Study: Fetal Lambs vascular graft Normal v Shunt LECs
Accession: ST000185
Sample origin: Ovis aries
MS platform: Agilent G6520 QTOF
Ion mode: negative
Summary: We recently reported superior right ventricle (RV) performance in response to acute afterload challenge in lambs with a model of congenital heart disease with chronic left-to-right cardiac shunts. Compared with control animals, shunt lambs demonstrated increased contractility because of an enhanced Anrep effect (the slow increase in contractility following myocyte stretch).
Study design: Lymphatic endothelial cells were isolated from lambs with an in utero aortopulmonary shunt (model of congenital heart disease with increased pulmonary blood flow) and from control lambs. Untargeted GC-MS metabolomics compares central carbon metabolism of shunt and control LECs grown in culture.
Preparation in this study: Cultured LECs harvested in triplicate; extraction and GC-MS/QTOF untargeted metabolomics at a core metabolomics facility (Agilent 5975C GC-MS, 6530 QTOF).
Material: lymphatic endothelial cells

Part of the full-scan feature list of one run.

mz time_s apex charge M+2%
138.978 1603 1.2e3 - -
218.923 1603 9.8e2 - -
442.861 1604 9.7e2 - -
234.921 1605 2.0e3 - -
259.922 1605 1.1e3 - -
138.937 1605 1.1e3 - -
214.914 1606 1.3e3 - -
447.272 1606 1.2e3 - -
311.900 1606 1.0e3 - -
461.288 1606 9.5e2 - -
293.890 1607 2.3e3 - -
294.890 1607 2.1e3 - -
257.924 1607 1.4e3 - -
300.988 1607 1.1e3 - -
208.070 1607 1.1e3 - -
607.390 1607 1.0e3 - -
280.974 1608 1.2e3 - -
416.272 1608 1.2e3 - -
462.900 1608 8.9e2 - -
449.286 1610 1.2e3 - -
353.855 1610 9.6e2 - -
312.900 1610 9.2e2 - -
330.981 1611 1.8e3 - -
192.993 1611 1.6e3 - -
390.252 1611 1.4e3 - -
459.304 1611 1.3e3 - -
443.263 1611 8.7e2 - -
434.296 1612 1.5e3 - -
253.021 1612 1.2e3 - -
176.928 1612 1.2e3 - -
607.381 1612 1.2e3 - -
394.973 1612 1.0e3 - -
380.974 1613 2.0e3 - -
256.234 1613 1.4e3 - -
444.968 1613 1.4e3 - -
275.218 1613 1.1e3 - -
407.279 1614 1.8e3 - -
430.971 1614 1.4e3 - -
280.979 1614 1.2e3 - -
225.509 1614 1.1e3 - -
236.179 1614 9.5e2 - -
1176.235 1614 8.9e2 - -
434.964 1614 8.8e2 - -
192.882 1615 1.6e3 - -
494.963 1615 1.4e3 - -
544.961 1615 9.1e2 - -
291.198 1615 9.0e2 - -
196.889 1616 1.3e3 - -
435.281 1616 1.1e3 - -
249.974 1616 1.1e3 - -
174.058 1616 1.1e3 - -
285.044 1616 9.9e2 - -
594.958 1616 9.9e2 - -
461.294 1616 9.3e2 - -
485.274 1616 8.9e2 - -
208.070 1617 1.3e3 - -
186.975 1617 1.3e3 - -
416.268 1618 1.4e3 - -
459.296 1618 1.1e3 - -
517.087 1619 2.0e3 1 -
447.278 1619 1.1e3 - -
241.218 1619 1.1e3 - -
285.098 1620 8.8e2 - -
581.366 1621 1.6e3 - -
297.152 1621 1.5e3 - -
276.950 1621 1.3e3 - -
449.291 1621 1.2e3 - -
168.963 1621 9.5e2 - -
293.181 1622 2.1e3 - -
485.134 1622 1.9e3 1 -
284.267 1622 1.5e3 - -
319.228 1622 1.0e3 - -
288.907 1622 9.7e2 - -
250.019 1622 9.2e2 - -
269.248 1622 8.7e2 - -
198.996 1623 1.5e3 - -
171.102 1623 8.8e2 - -
254.900 1624 1.4e3 - -
339.200 1624 1.1e3 - -
253.026 1624 1.1e3 - -
225.512 1626 9.2e2 - -
286.912 1627 1.7e3 - -
581.369 1627 1.2e3 - -
294.893 1628 1.3e3 - -
288.913 1628 9.2e2 - -
443.261 1629 8.9e2 - -
177.039 1631 1.1e3 - -
445.186 1631 9.3e2 - -
174.958 1632 2.0e3 - -
199.000 1632 1.4e3 - -
216.923 1632 1.2e3 - -
305.218 1634 1.1e3 - -
222.027 1635 1.2e3 - -
198.996 1635 1.2e3 - -
272.882 1637 9.7e2 - -
252.904 1637 9.4e2 - -
978.972 1637 9.2e2 - -
432.916 1637 8.9e2 - -
234.922 1638 1.6e3 - -
447.273 1638 9.6e2 - -
408.861 1639 1.5e3 - -
276.947 1639 1.4e3 - -
459.299 1639 1.1e3 - -
354.853 1639 8.9e2 - -
214.913 1640 1.1e3 - -
288.909 1640 1.0e3 - -
285.046 1640 9.2e2 - -
434.298 1640 9.0e2 - -
243.966 1641 1.1e3 - -
201.112 1641 9.3e2 - -
1040.037 1642 2.0e3 - -
194.934 1642 1.9e3 - -
177.038 1642 1.0e3 - -
209.004 1642 9.7e2 - -
398.864 1643 1.5e3 - -
192.883 1643 1.3e3 - -
319.230 1643 1.1e3 - -
210.929 1643 1.1e3 - -
304.985 1643 9.3e2 - -
286.912 1644 1.8e3 1 -
243.970 1645 1.1e3 - -
440.864 1646 1.1e3 - -
218.923 1647 1.1e3 - -
193.026 1648 2.0e3 - -
410.853 1648 1.2e3 - -
436.864 1649 1.3e3 - -
438.857 1650 1.3e3 - -
177.041 1650 9.0e2 - -
208.934 1651 1.5e3 - -
233.043 1651 1.3e3 - -
222.030 1651 9.9e2 - -
170.832 1651 9.4e2 - -
536.807 1651 8.9e2 - -
414.859 1652 1.6e3 - -
186.971 1653 1.3e3 - -
293.180 1653 1.2e3 - -
196.882 1653 1.2e3 - -
330.981 1653 9.8e2 - -
319.229 1653 9.5e2 - -
233.926 1654 1.1e3 - -
253.026 1654 1.0e3 - -
473.847 1655 1.1e3 - -
445.188 1656 1.1e3 - -
416.267 1656 9.0e2 - -
138.938 1657 1.0e3 - -
978.980 1657 9.6e2 - -
264.038 1657 9.5e2 - -
181.005 1657 8.8e2 - -
294.890 1658 1.1e3 - -
414.864 1659 2.0e3 - -
396.218 1659 1.0e3 - -
230.984 1659 9.5e2 - -
233.044 1660 1.2e3 - -
304.989 1661 1.4e3 - -
958.972 1661 1.0e3 - -
471.254 1662 9.3e2 - -
241.219 1662 9.2e2 - -
192.882 1664 1.7e3 - -
691.975 1665 1.1e3 - -
222.026 1665 1.0e3 - -
358.874 1666 9.4e2 - -
264.034 1666 9.3e2 - -
443.261 1667 9.0e2 - -
174.060 1667 8.8e2 - -
233.923 1668 1.2e3 - -
247.056 1668 9.4e2 - -
293.888 1668 9.3e2 - -
194.897 1669 2.4e3 - -
177.041 1669 1.2e3 - -
171.102 1669 9.5e2 - -
252.901 1671 1.1e3 - -
278.942 1672 1.1e3 - -
272.882 1672 1.0e3 - -
186.974 1672 9.8e2 - -
396.222 1672 9.7e2 - -
285.098 1672 9.0e2 - -
476.841 1673 1.7e3 1 -
243.967 1673 1.3e3 - -
397.864 1674 2.0e3 - -
256.238 1674 1.5e3 - -
186.971 1674 1.0e3 - -
370.873 1675 1.2e3 - -
436.862 1676 1.2e3 - -
233.043 1677 1.2e3 - -
342.960 1677 1.2e3 - -
222.027 1677 1.1e3 - -
305.221 1677 9.6e2 - -
295.227 1677 9.0e2 - -
193.030 1678 2.3e3 - -
397.863 1678 1.9e3 - -
438.854 1678 1.4e3 - -
414.858 1679 1.6e3 - -
305.216 1679 1.3e3 - -
978.975 1680 1.2e3 - -
552.817 1680 9.1e2 - -
165.016 1681 1.6e3 - -
223.025 1681 1.2e3 - -
176.926 1681 1.0e3 - -
192.885 1682 1.2e3 - -
256.899 1682 9.3e2 - -
